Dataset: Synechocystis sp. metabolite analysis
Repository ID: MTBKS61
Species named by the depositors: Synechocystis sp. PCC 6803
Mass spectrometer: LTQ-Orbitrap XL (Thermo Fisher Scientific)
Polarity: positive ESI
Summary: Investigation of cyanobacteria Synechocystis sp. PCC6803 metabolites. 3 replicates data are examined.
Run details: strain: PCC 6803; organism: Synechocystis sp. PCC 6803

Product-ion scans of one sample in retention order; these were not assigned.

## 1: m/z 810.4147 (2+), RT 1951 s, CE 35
308.1722  42
439.2122  34
609.2806  878
665.8423  277
666.3434  218
666.8459  79
679.8400  765
680.3416  590
680.8420  212
681.3450  56
722.3843  191
722.8859  164
723.3876  58
727.3769  38
727.8735  54
728.3725  35
736.3823  999
736.8827  698
737.3846  292
737.8876  58
787.9047  145
788.4063  107
788.9073  49
792.8974  38
793.3940  70
793.8943  45
994.4867  85
995.4882  39
1065.5233  161
1066.5254  91
1164.5914  381
1165.5961  241
1166.5986  81
1221.6140  196
1222.6171  139
1223.6180  51

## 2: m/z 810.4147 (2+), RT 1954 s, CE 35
308.1720  42
456.2389  39
609.2806  807
665.8425  316
666.3438  243
666.8460  88
679.8400  835
680.3418  633
680.8422  235
681.3448  62
722.3846  196
722.8865  167
723.3887  66
727.3771  41
727.8748  64
728.3731  39
736.3823  999
736.8827  756
737.3847  321
737.8862  75
787.9049  145
788.4058  104
788.9076  49
792.8954  44
793.3942  68
793.8949  47
994.4867  89
995.4892  52
1065.5233  179
1066.5256  107
1164.5916  424
1165.5959  280
1166.5983  96
1221.6129  245
1222.6180  166
1223.6193  58

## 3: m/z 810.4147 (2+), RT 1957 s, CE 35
308.1720  50
456.2391  39
609.2806  714
665.8423  319
666.3437  245
666.8458  94
679.8401  840
680.3417  665
680.8424  249
681.3447  69
722.3847  197
722.8865  168
723.3877  73
727.3767  44
727.8743  66
728.3748  37
736.3824  999
736.8828  757
737.3846  341
737.8865  85
787.9050  129
788.4065  103
788.9073  56
792.8973  46
793.3942  70
793.8950  42
994.4874  98
995.4891  51
1065.5233  186
1066.5271  109
1164.5916  462
1165.5958  295
1166.5988  93
1221.6134  251
1222.6183  180
1223.6187  66

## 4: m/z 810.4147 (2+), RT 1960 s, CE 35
308.1722  33
456.2379  31
609.2806  999
665.8422  197
666.3436  165
666.8456  63
679.8398  629
680.3414  476
680.8419  165
681.3441  30
722.3845  151
722.8866  129
723.3874  46
727.3762  32
727.8726  46
728.3704  30
736.3820  894
736.8824  625
737.3844  215
737.8864  36
787.9045  138
788.4064  92
788.9073  43
792.8963  40
793.3928  65
793.8931  37
994.4863  62
995.4883  34
1065.5227  120
1066.5269  70
1164.5912  307
1165.5959  193
1166.5990  58
1221.6132  137
1222.6173  102
1223.6190  38

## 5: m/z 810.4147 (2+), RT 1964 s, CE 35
308.1721  42
456.2391  33
609.2806  903
665.8424  238
666.3433  187
666.8452  76
679.8399  722
680.3416  565
680.8422  186
681.3455  44
722.3842  170
722.8862  135
723.3880  58
727.3769  42
727.8745  55
728.3729  35
736.3822  999
736.8826  680
737.3846  240
737.8867  44
787.9048  156
788.4063  102
788.9078  41
792.8976  40
793.3930  67
793.8940  43
994.4867  71
995.4872  40
1065.5234  146
1066.5262  80
1164.5913  353
1165.5957  220
1166.5977  69
1221.6138  168
1222.6172  121
1223.6173  44

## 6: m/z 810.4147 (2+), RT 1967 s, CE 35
308.1718  42
456.2390  33
609.2806  999
665.8423  229
666.3434  181
666.8451  74
679.8398  676
680.3416  522
680.8419  193
681.3450  44
722.3842  171
722.8862  128
723.3875  50
727.3774  38
727.8742  51
728.3740  28
736.3821  940
736.8824  633
737.3845  219
737.8854  43
787.9046  145
788.4061  95
788.9057  44
792.8976  43
793.3935  71
793.8934  38
994.4870  68
995.4888  38
1065.5233  132
1066.5258  80
1164.5913  321
1165.5956  206
1166.5997  70
1221.6134  153
1222.6169  114
1223.6190  49

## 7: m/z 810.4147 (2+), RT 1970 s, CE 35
308.1719  42
456.2397  33
609.2806  759
665.8424  293
666.3436  217
666.8457  89
679.8401  804
680.3417  619
680.8421  225
681.3450  62
722.3843  203
722.8865  150
723.3879  68
727.3777  44
727.8746  58
728.3746  32
736.3823  999
736.8828  725
737.3848  297
737.8863  65
787.9049  154
788.4066  113
788.9075  45
792.8970  42
793.3941  63
793.8945  45
994.4869  89
995.4886  46
1065.5234  170
1066.5258  100
1164.5918  414
1165.5958  257
1166.5980  91
1221.6134  213
1222.6169  146
1223.6196  56

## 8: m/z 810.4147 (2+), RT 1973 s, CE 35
308.1718  43
456.2397  35
609.2806  578
665.8425  287
666.3438  226
666.8461  88
679.8401  793
680.3419  602
680.8423  224
681.3445  59
722.3848  196
722.8864  157
723.3880  61
727.3772  46
727.8744  59
728.3735  34
736.3825  999
736.8829  730
737.3848  290
737.8867  67
787.9052  131
788.4068  109
788.9086  45
792.8978  43
793.3936  71
793.8940  45
994.4868  81
995.4907  45
1065.5239  168
1066.5260  93
1164.5922  389
1165.5964  247
1166.5984  87
1221.6136  211
1222.6184  146
1223.6189  58

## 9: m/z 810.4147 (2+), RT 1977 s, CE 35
308.1718  33
456.2390  32
609.2806  999
665.8421  199
666.3432  169
666.8460  65
679.8398  610
680.3414  467
680.8423  171
681.3444  34
722.3844  154
722.8859  121
723.3879  59
727.3767  30
727.8745  50
728.3734  28
736.3820  858
736.8824  595
737.3846  208
737.8873  42
787.9044  129
788.4065  101
788.9061  36
792.8976  41
793.3928  60
793.8931  37
994.4871  63
995.4893  34
1065.5225  119
1066.5253  73
1164.5909  291
1165.5958  188
1166.5989  55
1221.6127  135
1222.6176  104
1223.6196  40

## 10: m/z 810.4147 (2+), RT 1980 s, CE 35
308.1720  41
456.2400  39
609.2806  737
665.8427  259
666.3438  214
666.8461  82
679.8401  770
680.3419  593
680.8425  214
681.3448  47
722.3844  187
722.8866  154
723.3886  58
727.3773  39
727.8743  55
728.3740  32
736.3825  999
736.8829  701
737.3849  269
737.8877  51
787.9050  153
788.4066  118
788.9080  42
792.8969  44
793.3936  72
793.8937  40
994.4880  78
995.4888  47
1065.5236  151
1066.5262  91
1164.5922  347
1165.5963  229
1166.5995  77
1221.6136  178
1222.6176  133
1223.6184  52

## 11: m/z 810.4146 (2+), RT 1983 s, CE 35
308.1718  41
456.2398  33
609.2806  725
665.8424  244
666.3438  199
666.8459  81
679.8400  762
680.3416  557
680.8423  201
681.3454  56
722.3846  174
722.8861  140
723.3879  59
727.3769  36
727.8740  56
728.3741  35
736.3823  999
736.8826  685
737.3847  250
737.8861  49
787.9051  151
788.4055  107
788.9069  43
792.8976  44
793.3943  72
793.8936  44
994.4864  77
995.4884  39
1065.5232  148
1066.5255  89
1164.5916  367
1165.5955  236
1166.6002  76
1221.6138  183
1222.6174  127
1223.6174  48

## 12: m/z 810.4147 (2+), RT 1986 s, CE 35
308.1719  43
609.2806  719
665.8423  297
666.3436  224
666.8456  86
679.8400  774
680.3416  621
680.8421  217
681.3447  56
722.3843  192
722.8865  155
723.3882  67
727.3767  46
727.8746  61
728.3744  36
736.3823  999
736.8826  754
737.3845  286
737.8860  72
787.9050  134
788.4063  113
788.9082  47
792.8965  43
793.3934  69
793.8924  43
994.4869  82
995.4890  49
1065.5231  167
1066.5260  98
1067.5298  34
1164.5916  398
1165.5961  255
1166.5991  87
1221.6134  220
1222.6183  151
1223.6188  57

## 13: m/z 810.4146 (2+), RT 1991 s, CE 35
308.1718  35
456.2390  30
609.2806  999
665.8422  222
666.3434  180
666.8456  79
679.8397  670
680.3414  525
680.8417  194
681.3442  43
722.3843  169
722.8859  140
723.3876  61
727.3766  31
727.8737  51
728.3732  28
736.3820  929
736.8824  644
737.3845  229
737.8875  40
787.9042  144
788.4066  105
788.9067  38
792.8960  39
793.3932  58
793.8931  40
994.4865  71
995.4891  42
1065.5227  132
1066.5264  82
1164.5909  326
1165.5959  206
1166.5972  68
1221.6125  148
1222.6171  116
1223.6171  42

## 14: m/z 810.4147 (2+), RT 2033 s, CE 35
308.1721  42
456.2390  34
538.2802  29
609.2806  954
665.8422  242
666.3434  192
666.8451  82
679.8399  730
680.3415  572
680.8422  205
681.3455  47
722.3843  172
722.8860  144
723.3876  56
727.3777  37
727.8732  56
736.3821  999
736.8825  680
737.3846  252
737.8871  45
787.9048  143
788.4062  99
788.9069  47
792.8967  47
793.3931  62
793.8939  40
994.4860  72
995.4893  38
1065.5229  142
1066.5249  82
1164.5909  342
1165.5958  216
1166.5966  74
1221.6130  165
1222.6174  124
1223.6199  46

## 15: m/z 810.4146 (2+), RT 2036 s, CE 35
308.1719  43
456.2394  33
609.2806  870
665.8423  258
666.3436  207
666.8458  87
679.8399  772
680.3416  583
680.8419  219
681.3442  60
722.3846  186
722.8865  155
723.3879  60
727.3766  41
727.8740  59
728.3727  36
736.3821  999
736.8826  707
737.3849  273
737.8871  61
787.9049  149
788.4060  109
788.9083  46
792.8973  46
793.3932  67
793.8934  41
994.4864  79
995.4895  45
1065.5231  156
1066.5259  94
1164.5914  382
1165.5956  227
1166.5989  79
1221.6129  182
1222.6177  143
1223.6185  53

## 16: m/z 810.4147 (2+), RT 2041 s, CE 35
308.1715  34
456.2390  33
538.2808  29
609.2806  999
665.8424  231
666.3435  195
666.8453  77
679.8398  675
680.3416  518
680.8421  182
681.3445  50
722.3843  158
722.8862  142
723.3884  49
727.3772  35
727.8741  52
736.3821  919
736.8826  655
737.3845  238
737.8875  47
787.9048  138
788.4064  101
788.9069  41
792.8971  39
793.3939  64
793.8937  40
994.4865  70
995.4899  37
1065.5225  138
1066.5254  80
1164.5913  337
1165.5955  204
1166.5989  79
1221.6133  165
1222.6172  121
1223.6163  43

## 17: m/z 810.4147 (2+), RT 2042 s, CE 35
308.1719  41
456.2390  34
609.2806  886
665.8423  269
666.3433  218
666.8459  89
679.8400  756
680.3416  599
680.8420  225
681.3443  60
722.3843  186
722.8861  156
723.3882  60
727.3778  37
727.8743  62
728.3755  32
736.3821  999
736.8827  691
737.3845  267
737.8865  62
787.9047  148
788.4060  110
788.9077  43
792.8967  46
793.3940  76
793.8945  43
994.4861  80
995.4896  41
1065.5233  152
1066.5259  98
1164.5913  372
1165.5958  249
1166.6003  79
1221.6136  190
1222.6173  138
1223.6185  49

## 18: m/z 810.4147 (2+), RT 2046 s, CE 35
308.1711  28
456.2391  31
609.2806  999
665.8422  220
666.3432  169
666.8457  67
679.8398  640
680.3416  497
680.8423  178
681.3454  35
722.3842  156
722.8859  127
723.3880  55
727.3765  37
727.8745  48
728.3735  32
736.3820  945
736.8825  647
737.3846  230
737.8875  31
787.9045  134
788.4058  97
788.9080  41
792.8967  44
793.3927  73
793.8932  35
994.4868  68
995.4887  35
1065.5228  124
1066.5254  76
1164.5912  321
1165.5955  192
1166.5977  62
1221.6136  149
1222.6167  106
1223.6202  42

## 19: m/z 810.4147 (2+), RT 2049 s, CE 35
308.1721  46
456.2396  36
609.2806  821
665.8423  285
666.3438  229
666.8455  91
679.8400  794
680.3416  599
680.8422  227
681.3450  58
722.3847  192
722.8862  150
723.3882  57
727.3772  43
727.8748  60
736.3823  999
736.8828  738
737.3850  290
737.8871  65
787.9047  149
788.4065  113
788.9080  45
792.8973  51
793.3934  74
793.8934  45
994.4872  92
995.4895  47
1065.5236  168
1066.5258  96
1067.5291  32
1164.5917  391
1165.5958  260
1166.5985  89
1221.6136  205
1222.6177  154
1223.6183  53

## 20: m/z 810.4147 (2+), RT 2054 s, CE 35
308.1719  43
456.2392  35
538.2794  31
609.2806  668
665.8425  260
666.3437  217
666.8457  84
679.8401  786
680.3417  568
680.8425  218
681.3447  56
722.3847  183
722.8862  160
723.3881  60
727.3777  43
727.8738  59
736.3824  999
736.8829  700
737.3849  276
737.8869  58
787.9058  142
788.4067  103
788.9065  47
792.8961  45
793.3946  59
793.8937  46
994.4871  84
995.4904  41
1065.5236  156
1066.5265  92
1164.5918  362
1165.5961  245
1166.5994  81
1221.6135  191
1222.6178  145
1223.6201  52

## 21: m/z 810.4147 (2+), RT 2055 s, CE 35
308.1722  42
456.2395  35
609.2806  656
665.8426  283
666.3438  217
666.8464  85
679.8402  785
680.3419  591
680.8425  219
681.3445  64
722.3845  182
722.8867  152
723.3879  59
727.3778  40
727.8742  56
736.3824  999
736.8829  726
737.3849  290
737.8871  65
787.9052  147
788.4066  112
788.9083  42
792.8966  43
793.3937  71
793.8948  44
994.4875  87
995.4888  48
1065.5233  158
1066.5258  101
1067.5293  31
1164.5919  380
1165.5961  242
1166.5974  82
1221.6132  194
1222.6185  143
1223.6184  55

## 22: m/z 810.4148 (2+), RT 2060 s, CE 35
308.1720  40
456.2396  35
609.2806  700
665.8422  252
666.3439  191
666.8453  77
679.8400  739
680.3417  555
680.8424  203
681.3445  47
722.3846  186
722.8867  140
723.3875  59
727.3775  40
727.8749  56
728.3736  32
736.3823  999
736.8828  703
737.3848  260
737.8868  48
787.9047  152
788.4067  107
788.9073  40
792.8979  45
793.3932  69
793.8948  46
994.4870  78
995.4880  42
1065.5236  145
1066.5256  90
1164.5914  357
1165.5958  225
1166.5984  78
1221.6128  173
1222.6176  131
1223.6189  47

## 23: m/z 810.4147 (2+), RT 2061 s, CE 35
308.1719  42
456.2391  34
609.2806  869
665.8422  273
666.3434  210
666.8458  88
679.8399  763
680.3416  585
680.8424  206
681.3448  51
722.3843  194
722.8864  140
723.3873  63
727.3771  40
727.8730  56
728.3732  35
736.3822  999
736.8826  688
737.3845  275
737.8863  54
787.9052  148
788.4066  113
788.9068  42
792.8967  47
793.3936  71
793.8948  42
994.4865  74
995.4875  43
1065.5231  157
1066.5260  88
1164.5916  363
1165.5959  224
1166.5989  73
1221.6124  177
1222.6169  128
1223.6199  48

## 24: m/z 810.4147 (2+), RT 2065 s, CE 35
308.1717  39
456.2393  35
538.2804  36
609.2806  639
665.8424  285
666.3437  223
666.8457  95
679.8401  779
680.3418  596
680.8422  210
681.3443  57
722.3843  190
722.8864  157
723.3882  61
727.3771  41
727.8737  65
736.3823  999
736.8828  713
737.3848  265
737.8864  63
787.9052  148
788.4062  107
788.9079  48
792.8972  43
793.3937  72
793.8939  47
994.4872  89
995.4899  46
1065.5234  160
1066.5255  97
1164.5916  378
1165.5961  249
1166.5997  87
1221.6140  198
1222.6179  141
1223.6205  55

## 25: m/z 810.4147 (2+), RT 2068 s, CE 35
308.1720  45
456.2391  40
609.2806  674
665.8425  332
666.3438  255
666.8462  95
679.8402  876
680.3419  685
680.8425  249
681.3450  71
722.3849  212
722.8870  181
723.3890  67
727.3779  44
727.8748  67
736.3825  999
736.8830  793
737.3846  344
737.8875  82
787.9055  153
788.4070  115
788.9069  59
792.8967  45
793.3935  66
793.8936  48
994.4872  99
995.4894  49
1065.5239  194
1066.5269  109
1067.5286  37
1164.5918  444
1165.5962  286
1166.6001  99
1221.6138  253
1222.6183  170
1223.6184  66

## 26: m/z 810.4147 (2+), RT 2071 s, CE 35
308.1717  42
456.2394  36
609.2806  842
665.8423  266
666.3434  211
666.8452  87
679.8400  781
680.3416  581
680.8422  217
681.3455  54
722.3844  186
722.8860  147
723.3883  59
727.3765  43
727.8741  58
728.3736  34
736.3823  999
736.8827  703
737.3847  281
737.8868  60
787.9052  155
788.4062  103
788.9079  47
792.8965  41
793.3934  68
793.8937  43
994.4876  79
995.4904  42
1065.5234  162
1066.5265  92
1164.5917  380
1165.5961  238
1166.5988  80
1221.6138  190
1222.6177  134
1223.6190  53

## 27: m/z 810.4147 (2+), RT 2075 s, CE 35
308.1719  33
456.2385  32
609.2806  999
665.8421  207
666.3434  161
666.8452  66
679.8398  639
680.3416  475
680.8419  180
681.3460  34
722.3839  158
722.8857  118
723.3875  44
727.3752  32
727.8735  44
728.3743  31
736.3821  899
736.8826  622
737.3846  218
737.8879  35
787.9049  143
788.4061  92
788.9067  35
792.8972  40
793.3940  59
793.8929  34
994.4865  64
995.4877  29
1065.5229  125
1066.5248  72
1164.5912  307
1165.5957  189
1166.5994  62
1221.6132  146
1222.6166  102
1223.6180  34

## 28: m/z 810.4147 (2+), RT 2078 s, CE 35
308.1719  42
439.2127  32
456.2394  35
609.2806  942
665.8422  265
666.3434  201
666.8453  86
679.8399  762
680.3416  579
680.8422  213
681.3439  54
722.3844  186
722.8865  147
723.3887  67
727.3773  38
727.8730  56
736.3821  999
736.8826  695
737.3846  257
737.8862  56
787.9051  152
788.4067  104
788.9073  43
792.8966  44
793.3940  71
793.8917  41
994.4871  79
995.4897  43
1065.5232  146
1066.5261  90
1164.5918  358
1165.5956  237
1166.5983  80
1221.6129  180
1222.6178  129
1223.6189  51

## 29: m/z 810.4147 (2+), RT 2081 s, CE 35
308.1718  42
456.2396  35
609.2806  811
665.8423  263
666.3435  193
666.8462  78
679.8400  753
680.3417  587
680.8422  206
681.3444  53
722.3845  189
722.8863  144
723.3881  60
727.3787  33
727.8742  61
728.3732  34
736.3823  999
736.8828  684
737.3847  259
737.8863  52
787.9051  149
788.4067  104
788.9066  44
792.8973  42
793.3931  68
793.8950  41
994.4864  83
995.4896  43
1065.5231  158
1066.5249  86
1164.5914  359
1165.5959  236
1166.5990  80
1221.6135  179
1222.6179  133
1223.6190  52

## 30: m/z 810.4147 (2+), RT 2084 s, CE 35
308.1718  35
456.2393  33
538.2809  28
609.2806  880
665.8422  234
666.3435  193
666.8456  63
679.8398  691
680.3415  529
680.8420  191
681.3458  34
722.3842  169
722.8858  128
723.3872  52
727.3763  37
727.8724  50
736.3821  999
736.8826  677
737.3846  240
737.8868  39
787.9049  157
788.4060  111
788.9078  42
792.8961  43
793.3934  70
793.8942  44
994.4870  69
995.4875  38
1065.5226  136
1066.5250  81
1164.5914  317
1165.5951  200
1166.5996  64
1221.6122  157
1222.6180  111
1223.6206  39

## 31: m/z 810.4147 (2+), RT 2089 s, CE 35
308.1719  41
456.2393  35
609.2806  863
665.8423  249
666.3437  214
666.8455  82
679.8400  763
680.3417  578
680.8422  216
681.3448  54
722.3845  190
722.8866  147
723.3884  66
727.3772  38
727.8736  56
728.3729  37
736.3822  999
736.8828  695
737.3847  257
737.8869  58
787.9053  154
788.4061  106
788.9072  41
792.8956  48
793.3933  71
793.8942  46
994.4867  84
995.4902  41
1065.5231  157
1066.5254  89
1164.5914  356
1165.5956  228
1166.5996  74
1221.6133  179
1222.6177  132
1223.6158  54

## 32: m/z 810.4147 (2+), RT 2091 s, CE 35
308.1719  40
456.2393  31
609.2806  986
665.8421  245
666.3433  201
666.8458  82
679.8399  729
680.3414  571
680.8420  202
681.3446  46
722.3842  189
722.8862  149
723.3878  58
727.3766  42
727.8751  50
728.3732  31
736.3821  999
736.8826  701
737.3847  253
737.8873  50
787.9045  151
788.4064  109
788.9078  42
792.8975  45
793.3929  69
793.8942  44
994.4863  76
995.4888  42
1065.5228  150
1066.5261  85
1164.5913  351
1165.5955  233
1166.5986  79
1221.6128  171
1222.6176  122
1223.6169  46

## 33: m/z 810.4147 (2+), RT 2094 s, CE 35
308.1720  39
456.2398  35
609.2806  880
665.8425  290
666.3434  226
666.8459  94
679.8400  802
680.3415  623
680.8420  210
681.3452  54
722.3843  189
722.8860  163
723.3873  58
727.3759  48
727.8738  57
728.3737  34
736.3821  999
736.8825  755
737.3845  294
737.8868  66
787.9050  148
788.4057  110
788.9070  47
792.8962  42
793.3933  66
793.8934  44
994.4866  84
995.4881  51
1065.5231  174
1066.5260  98
1164.5914  390
1165.5959  250
1166.5986  93
1221.6133  209
1222.6167  152
1223.6172  56

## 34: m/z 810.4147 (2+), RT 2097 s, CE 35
308.1718  45
456.2394  38
609.2806  862
665.8422  260
666.3433  207
666.8455  85
679.8399  791
680.3414  579
680.8421  225
681.3447  54
722.3843  183
722.8865  137
723.3875  66
727.3765  41
727.8741  54
728.3737  29
736.3821  999
736.8826  698
737.3845  277
737.8857  59
787.9047  145
788.4066  106
788.9059  41
792.8964  44
793.3926  66
793.8936  43
994.4866  78
995.4892  42
1065.5237  156
1066.5253  88
1164.5916  368
1165.5957  238
1166.5985  80
1221.6130  189
1222.6176  143
1223.6184  51

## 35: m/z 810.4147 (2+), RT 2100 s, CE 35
308.1719  44
456.2396  37
609.2806  749
665.8423  290
666.3438  219
666.8456  83
679.8401  775
680.3417  605
680.8423  214
681.3453  58
722.3846  202
722.8865  154
723.3881  62
727.3772  47
727.8755  57
728.3737  35
736.3823  999
736.8827  717
737.3846  280
737.8867  57
787.9050  155
788.4063  122
788.9075  44
792.8966  44
793.3938  72
793.8948  42
994.4865  84
995.4877  46
1065.5232  160
1066.5254  95
1164.5917  391
1165.5958  242
1166.5997  81
1221.6135  208
1222.6180  147
1223.6182  52

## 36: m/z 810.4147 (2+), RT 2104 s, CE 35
308.1714  13
456.2389  10
609.2806  999
665.8421  71
666.3433  52
666.8456  21
679.8397  217
680.3414  163
680.8417  56
722.3839  51
722.8861  43
723.3879  16
727.3766  12
727.8731  18
736.3818  330
736.8824  220
737.3846  81
787.9043  52
788.4062  37
788.9045  15
792.8950  13
793.3920  22
793.8932  12
994.4863  23
995.4880  10
1065.5221  45
1066.5258  24
1164.5906  105
1165.5951  65
1166.6000  18
1221.6128  48
1222.6167  34
1223.6207  10

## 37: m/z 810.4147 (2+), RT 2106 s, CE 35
308.1719  40
456.2397  33
538.2805  31
609.2806  994
665.8422  262
666.3436  206
666.8454  80
679.8400  761
680.3415  597
680.8421  209
681.3445  61
722.3845  190
722.8862  149
723.3874  65
727.3776  39
727.8738  59
736.3821  999
736.8826  687
737.3845  277
737.8870  60
787.9049  150
788.4057  117
788.9078  43
792.8969  44
793.3939  68
793.8947  45
994.4871  76
995.4888  41
1065.5232  156
1066.5255  93
1164.5912  372
1165.5953  234
1166.5989  81
1221.6125  186
1222.6167  139
1223.6184  51

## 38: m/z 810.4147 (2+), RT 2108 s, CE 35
308.1717  43
439.2131  26
456.2386  34
538.2792  28
609.2806  986
665.8425  229
666.3437  176
666.8452  61
679.8399  680
680.3416  527
680.8420  180
722.3840  161
722.8862  133
723.3882  57
727.3772  38
727.8730  47
728.3712  26
736.3822  999
736.8828  677
737.3847  257
787.9046  161
788.4063  109
788.9061  41
792.8973  42
793.3937  73
793.8932  37
994.4870  69
995.4890  35
1065.5232  135
1066.5245  75
1164.5916  320
1165.5958  194
1166.6000  57
1221.6133  142
1222.6182  103
1223.6187  36

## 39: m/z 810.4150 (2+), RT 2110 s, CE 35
308.1721  43
456.2389  36
609.2806  999
665.8422  322
666.3437  252
666.8452  94
679.8398  835
680.3417  627
680.8419  241
681.3453  66
722.3845  206
722.8864  155
723.3885  69
727.3768  41
727.8730  65
736.3822  952
736.8827  752
737.3846  329
737.8864  88
787.9050  133
788.4061  111
788.9080  54
792.8959  40
793.3934  64
793.8935  39
994.4865  98
995.4901  51
1065.5231  188
1066.5261  102
1067.5297  34
1164.5914  439
1165.5957  280
1166.5990  99
1221.6133  253
1222.6180  170
1223.6179  61

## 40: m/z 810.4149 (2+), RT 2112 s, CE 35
308.1718  38
456.2389  36
538.2794  26
609.2806  999
665.8422  213
666.3434  173
666.8463  62
679.8399  680
680.3414  502
680.8420  181
722.3842  164
722.8859  124
723.3862  48
727.3771  33
727.8742  53
728.3745  28
736.3820  919
736.8826  637
737.3848  237
737.8879  28
787.9047  147
788.4065  104
788.9076  43
792.8966  39
793.3929  68
793.8926  43
994.4872  66
995.4883  35
1065.5234  138
1066.5258  73
1164.5914  320
1165.5956  200
1166.5981  61
1221.6130  148
1222.6176  105
1223.6176  41
